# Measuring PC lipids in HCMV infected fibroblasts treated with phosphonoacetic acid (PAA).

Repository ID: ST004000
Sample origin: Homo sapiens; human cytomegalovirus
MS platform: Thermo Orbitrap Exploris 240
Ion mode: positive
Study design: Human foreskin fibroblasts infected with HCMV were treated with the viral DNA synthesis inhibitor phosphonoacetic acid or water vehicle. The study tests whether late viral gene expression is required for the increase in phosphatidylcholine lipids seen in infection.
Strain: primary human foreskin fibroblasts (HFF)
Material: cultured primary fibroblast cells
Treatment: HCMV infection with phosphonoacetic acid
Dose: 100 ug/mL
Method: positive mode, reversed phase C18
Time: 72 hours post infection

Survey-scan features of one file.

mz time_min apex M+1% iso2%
1060.888 8.89 8.2e5 74 27
1318.232 8.89 7.3e5 83 -
1267.149 8.92 1.3e6 85 34
341.305 8.92 9.3e5 25 -
579.534 8.94 2.1e7 39 9
614.572 8.94 1.3e7 41 9
656.618 8.94 9.8e6 42 10
619.527 8.94 9.3e6 44 10
698.666 8.94 8.3e6 49 12
670.634 8.94 4.9e6 54 16
684.650 8.94 4.1e6 41 11
1216.064 8.94 2.3e6 95 43
635.501 8.94 2.3e6 39 10
1009.804 8.94 1.7e6 62 24
313.274 8.94 8.9e5 - -
640.587 9.00 1.2e6 51 -
674.645 9.02 1.1e6 47 10
650.645 9.05 1.1e6 52 8
636.629 9.06 1.4e6 43 9
862.710 9.06 8.2e5 62 -
662.645 9.11 9.0e5 41 -
870.694 9.19 1.4e6 58 -
906.259 9.21 1.7e6 84 82
830.663 9.22 9.1e5 45 16
650.644 9.29 1.6e7 47 11
632.634 9.29 7.7e6 45 10
751.765 9.29 5.1e6 53 18
672.626 9.29 3.8e6 53 11
737.749 9.29 2.7e6 51 12
723.734 9.29 1.9e6 54 13
709.718 9.29 1.9e6 55 14
694.682 9.29 1.1e6 39 11
676.660 9.34 2.5e6 48 12
658.649 9.34 1.0e6 39 -
777.781 9.34 7.9e5 51 -
607.566 9.38 5.8e7 45 10
642.603 9.38 5.3e7 42 9
647.558 9.38 2.3e7 44 10
712.681 9.38 1.2e7 45 12
341.305 9.38 5.5e6 18 -
625.577 9.38 1.9e6 38 -
783.533 9.38 1.7e6 40 17
684.650 9.40 2.7e7 48 10
726.697 9.40 2.2e7 49 14
698.665 9.40 1.3e7 48 14
1272.128 9.40 1.2e7 89 39
663.532 9.40 5.4e6 42 10
1037.835 9.40 3.3e6 65 23
669.614 9.40 2.1e6 41 8
1267.172 9.40 9.6e5 77 -
740.677 9.40 7.0e5 43 -
980.278 9.51 1.7e6 92 82
872.710 9.61 7.9e5 68 18
898.726 9.67 1.3e6 61 22
678.676 9.74 9.5e5 50 -
1054.297 9.83 1.7e6 96 102
647.458 9.90 1.0e6 48 9
803.543 10.03 1.1e6 - -
900.741 10.11 7.0e5 59 -
1129.316 10.14 1.9e6 86 57
1128.315 10.14 1.6e6 - -
1203.334 10.45 1.8e6 94 70
1202.334 10.45 1.4e6 - -
1277.354 10.73 1.5e6 106 82
1276.353 10.73 1.1e6 - -
1350.372 11.01 1.0e6 107 -
922.764 11.23 1.9e6 66 24
880.717 11.25 5.2e6 63 22
964.811 11.25 1.8e6 73 29
950.795 11.25 1.5e6 76 23
936.780 11.25 1.1e6 67 22
1425.392 11.28 1.0e6 109 87
1424.391 11.28 7.0e5 - -
794.723 11.35 7.4e5 60 15
820.739 11.47 8.1e5 68 21
796.739 11.70 1.2e6 57 14
714.618 11.73 6.1e6 59 15
756.665 11.73 2.2e6 63 15
798.712 11.73 1.7e6 56 19
770.681 11.73 1.2e6 64 17
719.574 11.73 9.7e5 54 -
822.754 11.78 3.8e6 52 14
906.848 11.78 1.6e6 57 24
864.801 11.78 1.3e6 59 -
878.817 11.78 9.7e5 49 -
892.831 11.78 9.1e5 76 24
369.352 11.81 5.7e6 26 4
645.558 11.81 1.5e6 42 10
682.649 11.81 9.6e5 54 -
640.603 11.81 8.9e5 49 17
724.696 11.81 7.0e5 44 19
690.618 11.84 2.5e6 57 -
732.665 11.84 1.1e6 55 -
774.712 11.84 1.0e6 56 -
932.864 11.88 1.9e6 67 27
922.785 11.88 7.8e5 64 -
848.770 11.89 4.3e6 64 20
890.817 11.89 1.7e6 62 -
918.848 11.89 1.1e6 73 -
904.832 11.89 1.1e6 59 -
758.681 11.91 1.1e6 75 -
716.634 11.92 3.1e6 57 16
692.634 11.92 1.4e6 50 15
800.728 11.92 8.9e5 52 -
734.681 11.92 7.5e5 49 -
666.618 11.96 3.6e6 47 10
708.665 11.96 1.9e6 53 15
750.712 11.96 1.4e6 58 22
898.785 11.96 1.3e6 67 -
671.573 11.96 1.2e6 44 13
722.681 11.96 9.2e5 56 25
736.697 11.96 7.4e5 51 -
874.785 11.99 2.5e6 62 20
958.879 11.99 1.2e6 60 20
916.832 11.99 1.0e6 71 -
924.801 12.04 1.2e6 63 -
716.634 12.05 2.4e6 51 14
758.681 12.05 9.7e5 55 -
800.728 12.05 8.0e5 64 19
862.786 12.07 7.2e5 59 30
742.650 12.08 8.6e5 52 18
901.804 12.10 7.7e5 - -
824.770 12.13 2.8e6 64 14
908.863 12.13 1.3e6 70 23
866.817 12.13 1.1e6 73 14
894.844 12.13 9.6e5 60 20
880.832 12.13 7.1e5 73 20
734.681 12.18 1.8e6 49 20
776.728 12.18 1.3e6 61 19
748.697 12.18 8.4e5 58 -
692.634 12.20 3.2e6 52 16
850.786 12.21 1.0e7 58 18
934.879 12.21 4.4e6 71 27
892.832 12.21 3.4e6 59 -
920.863 12.21 3.1e6 60 22
906.848 12.21 2.0e6 71 -
855.741 12.21 1.5e6 63 20
1267.202 12.23 1.9e6 120 -
647.574 12.23 1.6e6 60 14
1272.158 12.23 1.4e6 92 49
684.665 12.23 1.1e6 43 -
642.618 12.23 8.6e5 42 -
718.649 12.24 4.1e6 57 18
760.697 12.24 1.1e6 54 -
723.605 12.24 8.8e5 59 -
1293.218 12.26 1.2e6 101 47
1298.174 12.26 8.6e5 92 47
876.801 12.29 1.7e7 58 22
960.895 12.29 6.1e6 66 22
946.879 12.29 4.3e6 65 22
918.848 12.29 3.2e6 74 -
881.756 12.29 2.3e6 56 18
932.864 12.29 2.2e6 54 -
506.384 12.29 7.6e5 - -
369.351 12.31 7.6e7 31 4
668.634 12.31 3.1e7 49 11
1319.234 12.31 1.5e7 102 51
710.681 12.31 8.9e6 48 14
673.589 12.31 8.3e6 51 13
1324.189 12.31 6.5e6 97 45
752.728 12.31 5.1e6 53 20
724.696 12.31 4.1e6 51 17
738.712 12.31 3.4e6 60 14
689.563 12.31 2.1e6 43 15
1019.951 12.31 1.9e6 73 43
900.801 12.31 1.3e6 - -
1303.211 12.31 1.2e6 43 -
435.322 12.31 1.1e6 - -
1063.866 12.31 1.0e6 72 28
1974.787 12.31 9.0e5 182 -
386.378 12.31 8.0e5 29 -
1340.162 12.32 7.9e5 114 50
706.649 12.34 7.8e5 45 -
972.895 12.36 1.6e6 59 22
907.772 12.36 9.9e5 52 18
902.817 12.37 5.6e6 66 23
986.911 12.37 2.2e6 69 28
944.864 12.37 1.9e6 65 -
926.817 12.37 1.6e6 71 -
958.879 12.37 1.1e6 69 -
744.665 12.39 1.3e6 58 17
694.649 12.44 4.3e6 60 14
736.696 12.44 2.1e6 54 -
778.743 12.44 1.7e6 60 19
699.605 12.44 1.4e6 47 11
750.712 12.44 1.1e6 59 -
764.728 12.44 8.7e5 58 -
852.801 12.55 2.4e6 57 19
936.894 12.55 1.1e6 64 24
894.848 12.55 9.5e5 59 19
720.665 12.58 3.2e6 53 15
928.832 12.58 1.2e6 74 -
804.759 12.58 1.1e6 64 28
776.728 12.58 7.6e5 61 -
762.712 12.60 1.4e6 62 -
878.817 12.63 5.3e6 60 20
962.910 12.63 2.5e6 66 24
920.864 12.63 2.4e6 63 -
934.879 12.63 1.5e6 64 -
948.894 12.63 1.4e6 69 28
